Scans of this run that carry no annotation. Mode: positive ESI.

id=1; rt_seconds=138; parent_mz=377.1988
m/z (Th);Relative intensity
377.1980;999
256.9656;682
295.1917;519
274.9766;239
313.2050;171
317.1896;66
195.1203;59
214.9503;55
316.9959;33
98.9755;31
331.2149;25
317.0248;25
171.1121;18
360.2792;18
336.2309;17
335.0363;17
300.0804;16
149.0222;11
56.9659;11
88.1136;9
319.1972;8

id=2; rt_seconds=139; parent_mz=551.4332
m/z (Th);Relative intensity
534.2958;999
295.1938;623
119.0853;453
551.4324;423
120.0901;185
238.1657;155
313.2065;150
309.1344;122
237.1639;106
133.0645;95
310.1386;93
297.1337;79
400.2084;74
135.0805;73
280.1328;63
414.2026;60
236.1495;45
264.1326;44
534.3334;44
235.1475;39
175.0542;33
534.2193;29
298.1252;29
447.1770;27
413.2009;26
331.2091;23
279.1269;21
147.0765;20
134.0681;19
121.0944;18
478.1943;18
175.0708;17
151.0751;15
138.0810;15
133.0805;15
282.1378;14

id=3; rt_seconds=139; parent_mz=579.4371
m/z (Th);Relative intensity
579.4350;999
301.2112;718
519.2576;128
519.2139;101
535.2019;75
459.2114;47
415.1606;34
445.2094;31
535.2147;28
553.2341;23
519.1415;22
561.2597;17
300.2484;17
521.4095;17
493.1718;16
562.2759;11
537.2239;11
521.3596;11
519.2930;11
519.3538;11
475.1468;11
327.0656;9
281.1005;8

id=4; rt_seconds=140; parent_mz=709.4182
m/z (Th);Relative intensity
649.4056;999
709.4257;336
605.4500;177
453.1912;144
649.4399;117
471.1950;99
667.4814;67
421.2221;54
667.4359;51
647.2092;50
453.2080;42
59.0623;40
355.2751;37
295.1863;22
667.4095;17
649.1244;17
421.2395;13

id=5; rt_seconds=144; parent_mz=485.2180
m/z (Th);Relative intensity
485.2229;999
429.1600;386
279.1140;118
223.0562;99
373.1009;84
159.0853;47
271.2102;41
338.9417;34
424.9899;26
373.0911;24
360.8604;24
147.1183;23
102.1269;19
172.9826;16
243.1802;10
59.0636;10

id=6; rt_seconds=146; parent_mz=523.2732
m/z (Th);Relative intensity
523.2747;999
59.0636;214
235.1461;60
436.1650;37
440.9560;30
434.9250;30
403.2074;29
462.9975;23
374.9896;21
354.9023;20
436.8933;15
421.2128;15
356.8792;13
316.8951;13
354.9821;7

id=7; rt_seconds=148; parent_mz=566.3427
m/z (Th);Relative intensity
510.3564;999
455.1358;634
566.3351;474
525.2153;326
102.1287;318
184.0741;253
473.1454;97
492.3353;87
104.1089;67
60.0844;32
564.5128;29
237.1643;23
373.9025;20
473.0733;20
88.1143;17
543.2096;14
492.3893;13
455.1633;13

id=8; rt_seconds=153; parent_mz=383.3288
m/z (Th);Relative intensity
383.3264;999
325.2978;75
172.9791;49
158.9902;47
214.9565;41
324.1778;33
308.2722;33
130.9286;32
254.9457;30
59.0608;28
109.1003;19
357.0280;17
325.2849;17
213.1606;14
184.1071;13
127.1133;10

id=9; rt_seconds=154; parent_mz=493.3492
m/z (Th);Relative intensity
493.3463;999
476.3032;176
364.1722;168
420.2397;61
349.2378;50
102.1290;48
59.0646;45
327.2522;43
307.1086;42
363.1637;34
313.2007;21
251.0620;19
127.1109;13
392.2413;12
59.0585;9

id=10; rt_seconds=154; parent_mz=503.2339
m/z (Th);Relative intensity
377.0916;999
503.2323;492
321.0259;461
420.9706;171
433.1630;145
338.9618;128
147.0207;101
433.1427;87
420.9561;29

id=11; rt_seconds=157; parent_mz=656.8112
m/z (Th);Relative intensity
639.3109;999
583.2480;398
637.3036;367
581.2404;153
582.2445;100
527.1844;93
656.8093;86
654.3325;44
526.1827;41
525.1796;35
638.3101;30
337.0233;24
394.0887;19
393.0859;18
338.0284;16
470.1201;14
648.2958;13
339.0284;13
471.1227;13
395.0889;13
640.3143;12

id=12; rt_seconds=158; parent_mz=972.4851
m/z (Th);Relative intensity
637.3043;999
654.3311;287
972.4811;189
581.2418;133
525.1807;16

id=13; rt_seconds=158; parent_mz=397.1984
m/z (Th);Relative intensity
397.2005;999
119.0879;849
315.2262;362
311.9310;206
256.9590;140
277.0093;48
135.0826;34

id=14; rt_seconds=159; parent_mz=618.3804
m/z (Th);Relative intensity
618.3765;999
88.1128;586
531.2748;90
88.0779;43
119.0849;28
531.2911;27

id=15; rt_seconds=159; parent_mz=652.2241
m/z (Th);Relative intensity
635.2906;999
643.3133;316
644.3149;138
579.2376;131
579.2048;82
637.3084;34
644.3557;17

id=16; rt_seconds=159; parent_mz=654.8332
m/z (Th);Relative intensity
637.3046;999
581.2430;801
525.1810;245
638.3123;206
337.0251;83
393.0875;82
582.2475;65
469.1189;49
635.2615;15
526.1833;13
239.0477;10

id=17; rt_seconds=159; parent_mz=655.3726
m/z (Th);Relative intensity
638.3088;999
582.2467;359
581.2443;139
526.1850;119
637.3073;99
525.1810;58
639.3187;30
393.0873;30
337.0254;28
394.0916;26
470.1230;20
636.2645;17
469.1160;15
338.0286;14
583.2495;10

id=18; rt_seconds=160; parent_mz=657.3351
m/z (Th);Relative intensity
640.3151;999
584.2526;320
657.3329;267
637.3069;250
638.3080;221
581.2403;121
583.2505;109
582.2456;93
639.3131;78
528.1892;51
527.1865;49
525.1785;39
654.3365;39
655.3380;36
526.1821;32
337.0235;15
648.7975;15
393.0880;14
395.0934;12

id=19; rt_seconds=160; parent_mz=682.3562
m/z (Th);Relative intensity
682.3640;999
637.3078;167
581.2371;124
584.2884;47
652.3210;42
581.2590;37
652.3320;36
659.2733;33
469.1174;28
660.3062;28
660.2717;22
347.3465;16
395.0811;13
525.1806;10
661.3184;6
652.4273;6
651.8038;6
640.3351;5

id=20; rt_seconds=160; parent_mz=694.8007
m/z (Th);Relative intensity
637.3009;999
694.8017;976
579.5361;867
686.2902;621
656.2756;290
581.2425;280
677.3901;235
665.2731;108
525.1914;80
337.0309;64
581.2236;50
628.2411;48
658.2502;45
658.2690;45
59.0617;43
581.2759;37
656.2451;30
654.3275;30
253.2576;18
487.0877;17
327.2935;14
525.1562;13

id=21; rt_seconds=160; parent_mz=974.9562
m/z (Th);Relative intensity
637.3041;999
659.2866;738
974.9604;648
654.3317;214
638.3083;134
581.2421;121
639.3121;103
640.3178;49
655.3347;38
966.4493;34
656.3386;26
582.2454;25
657.3437;18
583.2532;18
525.1753;18
677.2958;18
641.3219;16
971.8198;12

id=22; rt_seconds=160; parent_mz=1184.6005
m/z (Th);Relative intensity
531.2754;999
1184.5958;452
548.3029;121
637.3052;60
397.2007;46
411.1812;25
119.0859;22
307.1209;15
654.3323;12

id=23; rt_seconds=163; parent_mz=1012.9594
m/z (Th);Relative intensity
974.4293;999
1012.9533;336
637.3057;159
376.3191;108
654.3344;37
659.2817;32
735.2742;27
952.5255;25
581.2371;20
974.9420;20
1004.4389;15
660.2958;15
982.9178;13
983.4327;13

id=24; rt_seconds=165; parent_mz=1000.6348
m/z (Th);Relative intensity
364.3418;999
347.3149;405
1000.6416;368
151.0960;340
637.3135;34
659.2833;25
637.2981;14
553.2772;13
133.0878;12

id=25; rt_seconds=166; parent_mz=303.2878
m/z (Th);Relative intensity
107.0717;999
268.2341;825
220.9694;749
250.2201;443
181.0120;377
199.0258;355
88.1168;341
138.9687;330
89.0595;264
97.9922;249
286.2283;237
180.9758;188
218.0986;165
209.2037;162
123.1158;155
158.0511;141
262.1181;136
138.9632;132
242.9867;131
128.9548;127
198.9884;118
163.0749;107
160.9891;107
85.1048;103
81.0719;101
268.2117;92
260.9962;90
198.9183;79
89.0697;53
286.2419;47
230.2148;42
158.0125;35
128.9638;32
98.9798;28

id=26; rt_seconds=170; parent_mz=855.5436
m/z (Th);Relative intensity
553.2556;999
325.2721;545
855.5416;300
324.2320;13
551.4585;12
795.2803;11
419.1841;11
555.2751;11
735.2599;11

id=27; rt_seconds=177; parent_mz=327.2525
m/z (Th);Relative intensity
327.2536;999
153.0723;219
215.0257;156
57.0713;114
187.0274;73
127.1277;60
233.0335;54
215.0168;52
127.1121;30
251.0474;28
229.0978;27
98.9827;26
152.0691;22
59.0621;14

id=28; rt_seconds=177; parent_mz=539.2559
m/z (Th);Relative intensity
539.2512;999
159.0793;399
483.1900;207
175.0153;126
231.0769;100
253.1243;69
107.0503;63
131.0859;49
131.0520;35
389.1360;35
144.0527;33
129.0715;28
537.5378;27
330.9388;21
145.0595;21
117.0715;21
141.0718;14
107.0597;9
298.9555;5

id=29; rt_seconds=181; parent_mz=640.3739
m/z (Th);Relative intensity
640.3718;999
102.1288;496
109.0749;67
623.3109;53
341.1041;53
582.3814;51
553.2427;50
491.8856;47
623.3743;18
558.2767;17
531.2766;16
492.2331;16
88.1100;13

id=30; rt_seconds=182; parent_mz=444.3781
m/z (Th);Relative intensity
59.0632;999
444.3796;863
283.2000;49
315.1207;17
315.1783;17

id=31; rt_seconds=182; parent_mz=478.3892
m/z (Th);Relative intensity
88.1122;999
478.3856;455
461.2875;77
371.0925;69
281.0475;60

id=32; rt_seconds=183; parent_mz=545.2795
m/z (Th);Relative intensity
435.1698;999
229.0019;426
545.2821;268
183.0425;223
379.1114;125
356.2886;63
165.0298;50
384.3215;36
383.3110;30
355.2872;26
131.0266;23
383.3326;17
396.9429;13
119.0855;12

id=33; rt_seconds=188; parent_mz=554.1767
m/z (Th);Relative intensity
371.1004;999
355.0676;791
223.0629;300
281.0532;255
554.1778;218
420.1899;201
266.9996;172
299.0663;128
225.0462;95
537.1534;90
285.0162;89
207.0298;89
268.9791;66
341.0167;65
552.5115;56
297.0862;41
519.1450;35
461.0372;31
209.0807;26
519.1241;24
73.0474;16
285.0089;12

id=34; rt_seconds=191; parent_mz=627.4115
m/z (Th);Relative intensity
219.1751;999
59.0631;190
371.2461;162
585.2316;87
283.1620;60
372.2230;46
507.2121;27
372.1372;23

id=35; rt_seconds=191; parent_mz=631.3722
m/z (Th);Relative intensity
631.3782;999
614.3339;55
529.1864;51
59.0658;46
614.4379;18
119.0869;16

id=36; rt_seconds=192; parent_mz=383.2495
m/z (Th);Relative intensity
323.2246;999
341.2380;279
383.2529;241
359.2469;23
324.2247;15

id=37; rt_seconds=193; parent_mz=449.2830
m/z (Th);Relative intensity
367.2813;999
389.2606;421
449.2813;368
59.0627;153
315.2230;102
407.2636;86
104.9927;43
393.0883;36
83.0483;11

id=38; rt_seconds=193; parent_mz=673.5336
m/z (Th);Relative intensity
329.2421;999
673.5326;574
367.2829;171
389.2614;66
613.5129;36
631.5039;31
315.2236;18
323.2293;13
347.2538;13

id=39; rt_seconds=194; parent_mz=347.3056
m/z (Th);Relative intensity
329.2983;999
255.2614;183
123.1203;102
71.0891;58
57.0725;52
82.0769;21

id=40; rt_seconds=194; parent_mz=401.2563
m/z (Th);Relative intensity
323.2282;999
401.2590;160
343.1923;148
323.2557;96
383.2676;78
383.3119;78
383.2876;26

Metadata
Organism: Homo sapiens
Sample: clinical group: epiretinal membrane; material: vitreous body; method: positive mode
Study: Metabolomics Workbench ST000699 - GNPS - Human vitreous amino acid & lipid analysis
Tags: Metabolomics Workbench, ST000699, MS analysis
